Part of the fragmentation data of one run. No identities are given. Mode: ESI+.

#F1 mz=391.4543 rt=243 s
strong (>30%): 137.0639 149.0227 193.1188 206.0839 277.1371 281.0779 291.0851 295.2271 315.1992 348.1273 350.2091 367.1404 389.2286
medium (5-30%): 157.0976 181.1036 231.0962 236.9364 324.9766 329.2296 331.1855 360.1749 389.3357

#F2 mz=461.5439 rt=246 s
strong (>30%): 148.0357 175.0348 177.1097 211.1021 250.1520 251.2009 253.0520 263.1774 288.1663 288.9436 295.1966 296.2293 325.1054 326.0854 340.1992 349.1876 365.2556 390.2388 403.0402 434.1986 443.1197 459.2397

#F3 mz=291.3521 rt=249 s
strong (>30%): 273.1856 274.1906 289.1768
medium (5-30%): 121.0645 125.0956 129.0696 131.0866 133.0686 133.1003 139.0527 145.0982 147.0799 149.0947 160.1344 162.1005 179.1126 198.1415 227.1790 245.1950 273.2158 275.2009 275.8878

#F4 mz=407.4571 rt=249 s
strong (>30%): 331.1880
medium (5-30%): 105.0669 162.0959 195.1230 209.1102 212.0318 221.0423 255.0078 260.0681 268.0694 287.1026 315.1699 332.1848 333.1876 345.2565 346.1318 347.1467 362.1231 365.1569 386.2393 405.2285 405.2600

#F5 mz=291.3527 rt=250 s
strong (>30%): 289.1762
medium (5-30%): 106.0745 107.0830 109.0872 117.0688 129.0731 131.0809 147.0799 157.0990 160.1298 162.8870 171.1083 175.1131 179.9641 212.1475 223.1312 231.1406 249.1473 273.1830 274.2016 275.2106 276.2380

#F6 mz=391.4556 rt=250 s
strong (>30%): 115.0427 149.0244 150.0511 153.0636 161.0968 165.0908 176.0147 200.0798 207.1096 222.1201 227.1832 271.1857 278.1776 321.1740 329.2029 331.1895 353.1705 355.1767 366.1636 371.1638 385.1372 389.2242

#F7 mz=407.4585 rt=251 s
strong (>30%): 331.1879
medium (5-30%): 161.0993 171.0745 175.1237 247.0707 303.2131 331.1503 332.1912 405.2207 405.2615
weak (<5%): 64.0605 107.0851 141.0703 157.0994 157.1194 233.0834 249.1452 275.1677 277.1779 353.1886 389.2477 405.7914

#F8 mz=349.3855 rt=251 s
strong (>30%): 114.0589 154.0793 161.0968 183.1163 185.0544 195.0951 209.0438 211.1344 218.1676 221.1426 253.1967 273.1956 291.1922 292.1957 293.2035 303.1784 331.2159 336.0094 341.1711 347.1504 347.2186 347.2549

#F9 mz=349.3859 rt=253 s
strong (>30%): 93.0741 95.0848 100.0722 122.1108 137.0941 151.1472 159.1156 173.0551 227.1712 271.1635 273.2174 290.2527 291.1943 309.2323 329.1427 333.1672 333.2870 347.1293 347.1537 347.1937 347.2166 347.2557

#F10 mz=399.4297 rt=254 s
strong (>30%): 339.1920
medium (5-30%): 169.0999 299.1985 322.2536 340.2016 341.1989 353.2321 357.2048 358.2044 367.1767
weak (<5%): 108.0899 137.1028 177.1354 225.1904 241.0380 257.2010 291.1990 307.1996 311.1967 339.7356 354.2345 359.0677

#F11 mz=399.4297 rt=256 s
strong (>30%): 339.1940
medium (5-30%): 109.1004 229.1303 289.2298 340.1960 341.2046 357.2021
weak (<5%): 157.1018 161.1321 188.0678 267.0992 322.2382 397.1969

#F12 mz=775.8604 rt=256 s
strong (>30%): 339.1919 399.2136 400.2168
medium (5-30%): 146.1073 161.0613 162.1514 163.1180 211.9706 215.1395 261.1115 299.1890 305.9106 315.1976 331.1764 336.0930 339.2590 340.1974 351.6570 367.0356 379.2058 401.2246 756.4161

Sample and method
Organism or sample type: Cyanobacteria
Mass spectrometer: maXis
Preparation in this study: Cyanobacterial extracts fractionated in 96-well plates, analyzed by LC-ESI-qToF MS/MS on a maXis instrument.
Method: LC-ESI-qToF MS/MS, maXis
Project: Cyanobacteria
